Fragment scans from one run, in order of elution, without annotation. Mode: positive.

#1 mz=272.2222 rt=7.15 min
#1 [100.076]=72
#2 [160.097]=100
#3 [272.222]=65

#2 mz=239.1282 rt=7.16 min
#1 [101.060]=12
#2 [105.034]=27
#3 [119.086]=6
#4 [121.101]=26
#5 [123.081]=100
#6 [139.112]=6
#7 [163.076]=30
#8 [163.112]=11
#9 [181.122]=8
#10 [221.154]=8

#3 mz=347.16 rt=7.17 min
#1 [210.091]=5
#2 [212.109]=4
#3 [227.118]=8
#4 [241.098]=15
#5 [255.113]=100
#6 [269.154]=5
#7 [283.108]=88
#8 [301.179]=4
#9 [315.133]=36
#10 [329.175]=8

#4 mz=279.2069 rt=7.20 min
#1 [133.101]=6
#2 [149.024]=7
#3 [159.117]=6
#4 [173.096]=6
#5 [187.112]=6
#6 [201.128]=6
#7 [233.202]=20
#8 [261.149]=9
#9 [261.196]=100
#10 [279.207]=54

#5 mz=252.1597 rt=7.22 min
#1 [149.060]=99
#2 [179.071]=24
#3 [220.134]=100
#4 [252.157]=30

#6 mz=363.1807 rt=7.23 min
#1 [145.101]=14
#2 [257.152]=14
#3 [271.170]=15
#4 [281.154]=15
#5 [285.149]=17
#6 [299.165]=27
#7 [317.175]=23
#8 [327.158]=19
#9 [345.170]=37
#10 [363.180]=100

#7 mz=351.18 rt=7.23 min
#1 [101.060]=20
#2 [119.086]=15
#3 [145.101]=17
#4 [171.117]=15
#5 [273.149]=15
#6 [287.164]=27
#7 [305.175]=14
#8 [315.159]=14
#9 [333.170]=26
#10 [351.179]=100

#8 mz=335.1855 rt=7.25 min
#1 [145.101]=26
#2 [171.117]=23
#3 [187.112]=24
#4 [257.155]=27
#5 [271.171]=28
#6 [289.180]=30
#7 [299.165]=29
#8 [317.140]=23
#9 [317.176]=46
#10 [335.186]=100

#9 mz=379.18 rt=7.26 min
#1 [107.086]=58
#2 [145.101]=59
#3 [213.127]=67
#4 [255.139]=69
#5 [315.159]=73
#6 [329.139]=55
#7 [333.169]=68
#8 [347.148]=76
#9 [361.165]=100
#10 [361.203]=56

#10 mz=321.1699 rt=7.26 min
#1 [107.086]=21
#2 [157.101]=18
#3 [171.117]=16
#4 [243.138]=17
#5 [257.154]=21
#6 [261.149]=19
#7 [275.165]=25
#8 [303.159]=35
#9 [303.196]=16
#10 [321.169]=100

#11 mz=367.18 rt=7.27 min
#1 [107.086]=76
#2 [121.101]=69
#3 [159.117]=63
#4 [229.123]=86
#5 [243.138]=86
#6 [289.144]=89
#7 [303.159]=76
#8 [331.190]=81
#9 [335.149]=64
#10 [349.165]=100

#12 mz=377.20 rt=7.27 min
#1 [119.086]=18
#2 [151.076]=22
#3 [171.117]=19
#4 [197.133]=17
#5 [299.165]=22
#6 [313.180]=22
#7 [341.176]=19
#8 [345.169]=16
#9 [359.186]=32
#10 [377.196]=100

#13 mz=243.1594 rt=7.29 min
#1 [95.086]=21
#2 [105.034]=45
#3 [109.065]=22
#4 [121.101]=21
#5 [123.081]=22
#6 [133.101]=27
#7 [151.112]=23
#8 [179.107]=23
#9 [179.143]=60
#10 [225.149]=100

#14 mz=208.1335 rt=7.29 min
#1 [84.960]=26
#2 [100.076]=10
#3 [102.970]=4
#4 [125.986]=6
#5 [135.044]=76
#6 [143.997]=8
#7 [208.133]=100

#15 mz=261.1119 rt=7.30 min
#1 [95.049]=6
#2 [105.034]=28
#3 [119.086]=6
#4 [121.065]=12
#5 [123.044]=8
#6 [173.096]=8
#7 [201.091]=8
#8 [215.107]=7
#9 [243.102]=19
#10 [261.110]=100

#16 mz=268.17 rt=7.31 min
#1 [159.044]=93
#2 [219.066]=18
#3 [233.154]=12
#4 [237.120]=17
#5 [238.125]=20
#6 [239.167]=34
#7 [240.171]=14
#8 [251.131]=18
#9 [252.138]=33
#10 [268.167]=100

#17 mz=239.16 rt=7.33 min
#1 [105.034]=100
#2 [109.101]=8
#3 [163.076]=90
#4 [179.107]=3
#5 [221.154]=5

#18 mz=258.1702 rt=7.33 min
#1 [111.081]=24
#2 [139.076]=72
#3 [151.148]=7
#4 [195.138]=100
#5 [223.133]=29
#6 [241.144]=51

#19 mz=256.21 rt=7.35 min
#1 [105.034]=10
#2 [121.101]=1
#3 [161.097]=1
#4 [163.076]=20
#5 [215.176]=1
#6 [221.117]=1
#7 [232.928]=1
#8 [239.127]=1
#9 [256.206]=100

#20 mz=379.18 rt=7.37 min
#1 [95.086]=55
#2 [119.086]=66
#3 [145.101]=57
#4 [199.113]=54
#5 [255.139]=55
#6 [269.153]=57
#7 [273.148]=54
#8 [301.143]=54
#9 [343.192]=67
#10 [361.165]=100

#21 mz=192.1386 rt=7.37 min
#1 [91.054]=3
#2 [100.076]=14
#3 [119.049]=69
#4 [192.139]=100

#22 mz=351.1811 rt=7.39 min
#1 [109.065]=23
#2 [119.086]=26
#3 [157.102]=22
#4 [159.117]=22
#5 [273.149]=28
#6 [287.165]=26
#7 [305.175]=22
#8 [333.169]=38
#9 [333.207]=27
#10 [351.179]=100

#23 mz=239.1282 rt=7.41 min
#1 [83.086]=17
#2 [105.034]=100
#3 [107.086]=18
#4 [109.101]=14
#5 [123.081]=16
#6 [133.101]=18
#7 [161.096]=20
#8 [163.076]=99
#9 [179.107]=33
#10 [239.127]=28

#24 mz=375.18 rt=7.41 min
#1 [95.050]=4
#2 [95.086]=4
#3 [107.086]=5
#4 [283.170]=4
#5 [297.150]=5
#6 [329.176]=6
#7 [339.161]=4
#8 [343.158]=4
#9 [357.171]=9
#10 [375.180]=100

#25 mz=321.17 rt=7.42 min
#1 [107.085]=25
#2 [159.117]=23
#3 [215.143]=20
#4 [243.137]=27
#5 [257.154]=26
#6 [275.164]=20
#7 [285.149]=20
#8 [303.159]=45
#9 [303.196]=22
#10 [321.169]=100

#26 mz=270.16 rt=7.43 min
#1 [86.087]=38
#2 [87.090]=7
#3 [103.094]=13
#4 [104.097]=100
#5 [105.101]=17
#6 [165.122]=32
#7 [206.154]=5
#8 [224.166]=7
#9 [235.133]=6
#10 [253.140]=14

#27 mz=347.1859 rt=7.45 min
#1 [107.086]=15
#2 [109.065]=17
#3 [157.102]=17
#4 [242.178]=17
#5 [255.138]=15
#6 [269.154]=17
#7 [283.170]=24
#8 [301.180]=25
#9 [329.175]=46
#10 [347.185]=100

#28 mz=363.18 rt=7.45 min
#1 [157.102]=17
#2 [171.117]=17
#3 [243.137]=19
#4 [271.170]=17
#5 [285.149]=27
#6 [299.164]=23
#7 [317.175]=19
#8 [327.159]=17
#9 [345.170]=37
#10 [363.180]=100

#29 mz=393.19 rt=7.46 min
#1 [107.086]=20
#2 [109.065]=22
#3 [135.081]=24
#4 [161.096]=22
#5 [255.137]=21
#6 [315.159]=21
#7 [329.176]=21
#8 [361.165]=23
#9 [375.179]=31
#10 [393.190]=100

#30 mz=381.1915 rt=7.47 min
#1 [95.086]=27
#2 [107.085]=31
#3 [119.086]=29
#4 [157.102]=27
#5 [159.117]=25
#6 [171.117]=28
#7 [285.149]=29
#8 [331.156]=32
#9 [363.183]=31
#10 [381.190]=100

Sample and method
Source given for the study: environmental samples
MS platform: Q Exactive
Sample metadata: material: reef seawater dissolved organic matter (PPL extract); extract: solid-phase extraction (PPL); setting: coral reef, Moorea
Data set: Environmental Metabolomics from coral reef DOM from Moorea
